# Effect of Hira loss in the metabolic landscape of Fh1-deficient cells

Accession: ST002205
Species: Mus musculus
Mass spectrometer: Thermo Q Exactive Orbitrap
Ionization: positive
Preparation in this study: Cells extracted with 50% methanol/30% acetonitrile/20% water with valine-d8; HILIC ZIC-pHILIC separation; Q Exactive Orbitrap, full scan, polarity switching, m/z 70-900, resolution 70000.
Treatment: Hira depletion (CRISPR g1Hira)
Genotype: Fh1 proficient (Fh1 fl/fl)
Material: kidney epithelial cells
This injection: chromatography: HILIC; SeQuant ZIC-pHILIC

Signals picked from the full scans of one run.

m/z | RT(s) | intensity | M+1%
136.062 | 306 | 3.4e5 | -
257.124 | 306 | 2.4e5 | -
289.139 | 306 | 2.4e5 | -
79.021 | 307 | 1.9e6 | -
414.259 | 307 | 4.8e5 | -
358.050 | 307 | 2.3e5 | -
315.158 | 308 | 1.9e6 | 14
112.050 | 308 | 8.3e5 | -
228.097 | 308 | 8.0e5 | -
86.060 | 308 | 6.1e5 | -
111.117 | 308 | 4.6e5 | -
305.251 | 308 | 4.0e5 | -
177.054 | 308 | 3.3e5 | -
101.060 | 309 | 2.7e5 | -
455.180 | 310 | 1.4e6 | 20
204.134 | 310 | 8.8e5 | -
190.957 | 310 | 4.0e5 | -
285.180 | 310 | 3.4e5 | -
183.078 | 310 | 3.1e5 | -
125.107 | 310 | 2.9e5 | -
89.071 | 310 | 2.8e5 | -
405.199 | 311 | 4.3e5 | -
126.103 | 311 | 3.5e5 | -
151.087 | 311 | 2.3e5 | -
249.185 | 311 | 2.2e5 | -
129.102 | 313 | 2.8e5 | -
205.118 | 314 | 1.2e6 | -
182.048 | 314 | 5.8e5 | -
98.983 | 314 | 3.8e5 | -
158.117 | 314 | 3.0e5 | -
252.997 | 315 | 7.0e5 | -
344.034 | 315 | 4.0e5 | -
161.092 | 315 | 2.8e5 | -
140.011 | 315 | 2.8e5 | -
685.202 | 315 | 2.8e5 | -
359.184 | 316 | 4.4e5 | -
286.201 | 316 | 4.0e5 | -
611.184 | 316 | 4.0e5 | -
486.280 | 316 | 3.3e5 | -
158.081 | 317 | 4.1e5 | -
212.128 | 317 | 2.7e5 | -
276.195 | 319 | 5.3e5 | -
261.159 | 319 | 2.8e5 | -
243.149 | 319 | 2.5e5 | -
147.076 | 319 | 2.5e5 | -
90.091 | 320 | 2.0e6 | -
116.071 | 320 | 1.9e6 | -
276.119 | 320 | 4.4e5 | -
217.107 | 320 | 3.6e5 | -
212.117 | 320 | 2.9e5 | -
204.087 | 322 | 5.1e5 | -
218.102 | 322 | 2.3e5 | -
212.087 | 323 | 2.0e6 | -
130.159 | 323 | 7.9e5 | -
166.107 | 323 | 5.7e5 | -
98.984 | 323 | 4.3e5 | -
248.170 | 323 | 2.3e5 | -
212.078 | 324 | 3.8e5 | -
212.114 | 324 | 3.6e5 | -
318.154 | 324 | 3.5e5 | -
213.094 | 326 | 1.2e6 | -
180.086 | 326 | 2.9e5 | -
330.177 | 326 | 2.5e5 | -
436.199 | 326 | 2.3e5 | -
154.086 | 326 | 2.2e5 | -
203.139 | 327 | 5.9e5 | -
196.080 | 327 | 4.4e5 | -
244.118 | 327 | 4.3e5 | -
615.260 | 327 | 2.9e5 | -
502.302 | 327 | 2.6e5 | -
380.173 | 328 | 8.7e5 | -
407.205 | 328 | 2.5e5 | -
732.551 | 329 | 2.6e5 | -
166.053 | 329 | 2.3e5 | -
225.123 | 329 | 2.2e5 | -
329.173 | 330 | 1.8e6 | -
166.072 | 330 | 1.5e6 | 5
356.217 | 330 | 1.3e6 | 21
446.083 | 330 | 1.1e6 | -
190.107 | 330 | 8.8e5 | -
506.205 | 330 | 8.8e5 | -
193.133 | 330 | 6.3e5 | -
280.121 | 330 | 5.6e5 | -
336.180 | 330 | 5.2e5 | -
430.254 | 330 | 5.1e5 | -
388.196 | 330 | 5.1e5 | -
120.065 | 330 | 5.0e5 | -
215.102 | 330 | 4.1e5 | -
158.154 | 330 | 4.0e5 | -
410.183 | 330 | 3.2e5 | -
144.102 | 330 | 3.1e5 | -
127.086 | 330 | 2.8e5 | -
419.183 | 330 | 2.4e5 | -
461.228 | 330 | 2.3e5 | -
352.142 | 330 | 2.3e5 | -
228.123 | 331 | 1.3e6 | -
261.144 | 331 | 8.5e5 | -
131.090 | 331 | 2.7e5 | -
505.275 | 331 | 2.6e5 | -
100.076 | 333 | 3.3e5 | -
270.148 | 334 | 8.3e5 | -
195.088 | 334 | 7.6e5 | -
323.174 | 334 | 5.2e5 | -
193.095 | 334 | 2.2e5 | -
79.021 | 335 | 2.2e6 | -
444.086 | 335 | 8.8e5 | -
505.221 | 335 | 8.2e5 | -
80.049 | 335 | 3.3e5 | -
341.173 | 335 | 2.8e5 | -
96.081 | 336 | 1.0e6 | -
357.201 | 336 | 9.1e5 | -
198.089 | 336 | 6.9e5 | -
102.091 | 336 | 3.4e5 | -
128.070 | 336 | 3.1e5 | -
422.184 | 337 | 9.5e5 | -
470.237 | 337 | 2.5e5 | -
119.083 | 338 | 1.0e6 | -
438.178 | 338 | 6.3e5 | -
394.188 | 338 | 5.7e5 | -
262.143 | 338 | 4.6e5 | -
235.154 | 338 | 2.7e5 | -
302.138 | 338 | 2.4e5 | -
470.285 | 338 | 2.3e5 | -
345.202 | 338 | 2.3e5 | -
521.285 | 338 | 2.2e5 | -
120.093 | 339 | 4.4e5 | -
210.112 | 339 | 2.5e5 | -
167.163 | 341 | 1.4e6 | -
79.125 | 341 | 4.6e5 | -
507.208 | 341 | 2.6e5 | -
125.130 | 342 | 2.1e6 | -
396.168 | 342 | 8.8e5 | -
421.199 | 342 | 5.4e5 | -
344.034 | 342 | 4.2e5 | -
212.078 | 342 | 4.1e5 | -
337.224 | 342 | 4.1e5 | -
127.133 | 342 | 3.2e5 | -
448.080 | 342 | 3.2e5 | -
180.159 | 342 | 2.8e5 | -
199.180 | 342 | 2.6e5 | -
258.110 | 342 | 2.4e5 | -
438.378 | 342 | 2.4e5 | -
508.346 | 343 | 8.3e5 | 37
336.147 | 343 | 5.5e5 | -
452.137 | 343 | 2.7e5 | -
506.223 | 343 | 2.6e5 | -
202.107 | 343 | 2.3e5 | -
454.134 | 343 | 2.3e5 | -
81.134 | 344 | 5.9e5 | -
392.172 | 344 | 2.4e5 | -
343.186 | 344 | 2.3e5 | -
98.983 | 345 | 3.3e5 | -
229.118 | 345 | 2.6e5 | -
364.267 | 345 | 2.6e5 | -
384.179 | 346 | 6.4e5 | -
188.958 | 346 | 5.8e5 | -
384.221 | 346 | 5.0e5 | -
139.050 | 346 | 3.2e5 | -
245.149 | 346 | 2.8e5 | -
405.199 | 346 | 2.5e5 | -
225.134 | 348 | 5.5e5 | -
157.170 | 348 | 5.3e5 | -
151.096 | 348 | 3.9e5 | -
99.055 | 348 | 3.2e5 | -
88.076 | 349 | 1.5e6 | -
428.275 | 349 | 4.7e5 | -
126.102 | 349 | 3.3e5 | -
185.128 | 349 | 2.9e5 | -
685.202 | 349 | 2.9e5 | -
354.202 | 350 | 4.9e5 | -
414.259 | 350 | 2.2e5 | -
90.091 | 351 | 2.5e6 | -
538.163 | 351 | 3.0e5 | -
178.122 | 351 | 2.7e5 | -
200.172 | 353 | 2.3e5 | -
150.058 | 356 | 5.2e5 | -
206.140 | 356 | 2.4e5 | -
282.119 | 357 | 1.1e6 | 14
188.176 | 357 | 6.7e5 | -
187.127 | 357 | 4.6e5 | -
190.097 | 357 | 4.3e5 | -
151.123 | 357 | 4.2e5 | -
79.021 | 360 | 2.3e6 | -
442.071 | 360 | 1.7e6 | -
446.065 | 360 | 6.0e5 | -
339.621 | 360 | 5.4e5 | -
219.019 | 360 | 5.2e5 | -
286.176 | 360 | 3.7e5 | -
444.068 | 362 | 1.6e6 | -
156.102 | 362 | 1.6e6 | -
158.100 | 362 | 6.8e5 | -
221.017 | 362 | 3.3e5 | -
344.227 | 362 | 3.3e5 | -
288.203 | 363 | 5.8e5 | -
203.139 | 363 | 4.5e5 | -
562.409 | 363 | 4.4e5 | -
506.346 | 363 | 3.6e5 | -
118.122 | 364 | 3.8e5 | -
612.181 | 364 | 3.6e5 | -
198.089 | 365 | 3.9e5 | -
355.186 | 366 | 1.0e6 | -
136.022 | 366 | 6.4e5 | -
386.180 | 366 | 5.4e5 | -
116.103 | 367 | 9.2e5 | -
116.084 | 367 | 8.0e5 | -
499.284 | 369 | 7.8e5 | -
328.161 | 372 | 2.5e6 | 14
329.154 | 372 | 1.1e6 | -
309.147 | 372 | 8.6e5 | -
230.140 | 372 | 4.4e5 | -
443.074 | 372 | 3.6e5 | -
221.138 | 372 | 3.1e5 | -
232.137 | 372 | 2.9e5 | -
193.143 | 373 | 6.3e5 | -
125.090 | 373 | 5.9e5 | -
116.038 | 373 | 5.6e5 | -
684.201 | 373 | 4.1e5 | -
445.071 | 373 | 3.6e5 | -
168.113 | 373 | 3.5e5 | -
116.106 | 373 | 2.5e5 | -
428.238 | 374 | 3.0e5 | -
506.347 | 374 | 2.7e5 | -
343.186 | 376 | 2.7e5 | -
468.270 | 377 | 2.4e5 | -
160.133 | 379 | 6.6e5 | -
88.076 | 380 | 1.6e6 | -
117.068 | 380 | 1.4e6 | -
157.170 | 380 | 4.6e5 | -
275.258 | 380 | 2.6e5 | -
141.113 | 381 | 4.9e5 | -
188.958 | 381 | 2.7e5 | -
90.091 | 384 | 2.0e6 | 6
219.174 | 384 | 4.5e5 | -
136.062 | 384 | 2.6e5 | -
98.984 | 385 | 4.4e5 | -
370.233 | 385 | 4.0e5 | -
156.138 | 385 | 3.2e5 | -
130.159 | 385 | 2.4e5 | -
332.999 | 386 | 3.8e5 | -
686.201 | 386 | 2.4e5 | -
232.117 | 387 | 3.3e5 | -
374.062 | 387 | 2.2e5 | -
285.180 | 388 | 2.8e5 | -
185.128 | 388 | 2.6e5 | -
190.107 | 390 | 8.6e5 | -
167.101 | 390 | 6.4e5 | -
134.081 | 391 | 2.6e6 | 8
231.124 | 391 | 6.1e5 | -
171.149 | 391 | 5.7e5 | -
186.222 | 391 | 5.4e5 | -
150.058 | 391 | 4.9e5 | -
428.275 | 391 | 4.8e5 | -
113.090 | 391 | 4.1e5 | -
140.011 | 391 | 3.1e5 | -
372.065 | 391 | 2.3e5 | -
203.103 | 392 | 4.2e5 | -
165.102 | 392 | 2.6e5 | -
248.169 | 392 | 2.6e5 | -
331.201 | 393 | 3.2e5 | -
144.065 | 393 | 2.4e5 | -
346.031 | 394 | 4.4e5 | -
486.280 | 394 | 3.7e5 | -
685.202 | 394 | 2.9e5 | -
271.165 | 394 | 2.5e5 | -
227.139 | 394 | 2.5e5 | -
171.096 | 395 | 1.5e6 | -
241.154 | 395 | 1.1e6 | -
276.195 | 395 | 6.6e5 | 21
414.259 | 395 | 5.0e5 | 25
297.159 | 395 | 4.8e5 | -
144.085 | 395 | 4.5e5 | -
229.154 | 395 | 3.4e5 | -
218.102 | 395 | 3.2e5 | -
126.102 | 395 | 2.9e5 | -
205.037 | 395 | 2.3e5 | -
299.161 | 395 | 2.2e5 | -
308.196 | 395 | 2.2e5 | -
90.091 | 397 | 2.5e6 | -
88.076 | 397 | 2.0e6 | -
123.055 | 397 | 2.0e6 | -
102.128 | 397 | 1.5e6 | -
86.060 | 397 | 5.4e5 | -
139.050 | 397 | 5.1e5 | -
74.060 | 397 | 4.9e5 | -
88.112 | 397 | 3.8e5 | -
190.097 | 397 | 3.3e5 | -
177.055 | 397 | 3.2e5 | -
126.074 | 397 | 2.6e5 | -
200.173 | 397 | 2.5e5 | -
89.071 | 397 | 2.4e5 | -
174.992 | 397 | 2.3e5 | -
401.194 | 397 | 2.3e5 | -
250.988 | 398 | 2.6e5 | -
381.179 | 399 | 5.0e5 | -
129.066 | 399 | 4.8e5 | -
405.171 | 399 | 2.4e5 | -
323.174 | 400 | 1.1e6 | -
244.128 | 400 | 6.0e5 | -
315.158 | 401 | 1.8e6 | 14
88.076 | 401 | 1.4e6 | -
270.148 | 401 | 8.7e5 | -
333.168 | 401 | 8.2e5 | -
344.034 | 401 | 4.5e5 | -
332.185 | 401 | 4.2e5 | -
405.199 | 401 | 4.0e5 | -
138.066 | 401 | 4.0e5 | -
163.053 | 401 | 2.5e5 | -
382.200 | 402 | 1.2e6 | 20
122.081 | 402 | 9.4e5 | -
113.071 | 402 | 7.2e5 | -
111.055 | 402 | 4.4e5 | -
189.123 | 402 | 3.4e5 | -
283.122 | 402 | 2.8e5 | -
550.707 | 404 | 2.3e5 | -
656.251 | 405 | 5.7e5 | -
332.005 | 405 | 4.5e5 | -
195.122 | 405 | 4.4e5 | -
126.128 | 405 | 3.8e5 | -
147.044 | 406 | 1.6e6 | -
425.177 | 406 | 6.1e5 | -
100.112 | 406 | 3.6e5 | -
224.185 | 406 | 2.7e5 | -
195.088 | 407 | 6.2e5 | -
182.071 | 407 | 4.3e5 | -
336.147 | 407 | 3.8e5 | -
349.117 | 408 | 5.3e5 | -
380.173 | 408 | 5.2e5 | -
174.033 | 408 | 3.8e5 | -
506.205 | 408 | 3.5e5 | -
461.138 | 408 | 2.8e5 | -
657.253 | 408 | 2.4e5 | -
313.175 | 409 | 9.1e5 | -
169.097 | 409 | 3.4e5 | -
212.071 | 409 | 2.8e5 | -
445.665 | 409 | 2.8e5 | -
578.273 | 409 | 2.7e5 | -
171.089 | 409 | 2.6e5 | -
366.210 | 409 | 2.3e5 | -
128.070 | 411 | 2.4e6 | -
212.078 | 411 | 7.0e5 | -
401.247 | 411 | 6.4e5 | -
339.158 | 411 | 5.0e5 | -
196.080 | 411 | 4.2e5 | -
212.127 | 411 | 3.7e5 | -
121.065 | 411 | 3.7e5 | -
400.143 | 411 | 3.6e5 | -
212.175 | 411 | 2.9e5 | -
758.220 | 411 | 2.4e5 | -
394.172 | 412 | 9.6e5 | 10
148.042 | 412 | 5.3e5 | -
446.167 | 412 | 5.2e5 | -
537.165 | 412 | 4.7e5 | -
280.121 | 412 | 4.2e5 | -
394.188 | 412 | 3.7e5 | -
505.220 | 412 | 3.5e5 | -
438.178 | 412 | 3.4e5 | -
261.159 | 412 | 3.3e5 | -
99.055 | 412 | 3.2e5 | -
147.076 | 412 | 3.0e5 | -
447.160 | 412 | 2.8e5 | -
239.148 | 412 | 2.7e5 | -
388.253 | 412 | 2.6e5 | -
421.199 | 412 | 2.5e5 | -
370.185 | 412 | 2.2e5 | -
82.053 | 413 | 8.1e5 | -
384.221 | 413 | 7.5e5 | -
564.291 | 413 | 6.2e5 | -
339.620 | 413 | 6.0e5 | -
229.118 | 413 | 5.5e5 | -
275.103 | 413 | 5.0e5 | -
184.073 | 413 | 4.8e5 | -
212.072 | 413 | 4.7e5 | -
386.145 | 413 | 4.4e5 | -
353.206 | 413 | 4.3e5 | -
217.107 | 413 | 3.3e5 | -
258.153 | 413 | 3.2e5 | -
385.196 | 413 | 2.6e5 | -
550.192 | 413 | 2.5e5 | -
212.103 | 414 | 2.6e6 | -
212.081 | 414 | 1.4e6 | -
180.086 | 414 | 1.3e6 | -
236.073 | 414 | 5.2e5 | -
298.096 | 414 | 4.9e5 | -
422.183 | 414 | 4.7e5 | -
611.184 | 414 | 4.2e5 | -
240.142 | 414 | 2.8e5 | -
410.183 | 414 | 2.3e5 | -
125.071 | 415 | 2.4e6 | -
279.159 | 415 | 5.7e5 | -
203.052 | 415 | 5.1e5 | -
136.087 | 415 | 3.2e5 | -
188.092 | 415 | 2.9e5 | -
109.076 | 415 | 2.9e5 | -
420.212 | 415 | 2.8e5 | -
243.148 | 415 | 2.7e5 | -
156.077 | 415 | 2.3e5 | -
168.069 | 416 | 5.6e5 | -
288.143 | 416 | 5.5e5 | -
204.087 | 416 | 5.3e5 | -
98.984 | 416 | 5.0e5 | -
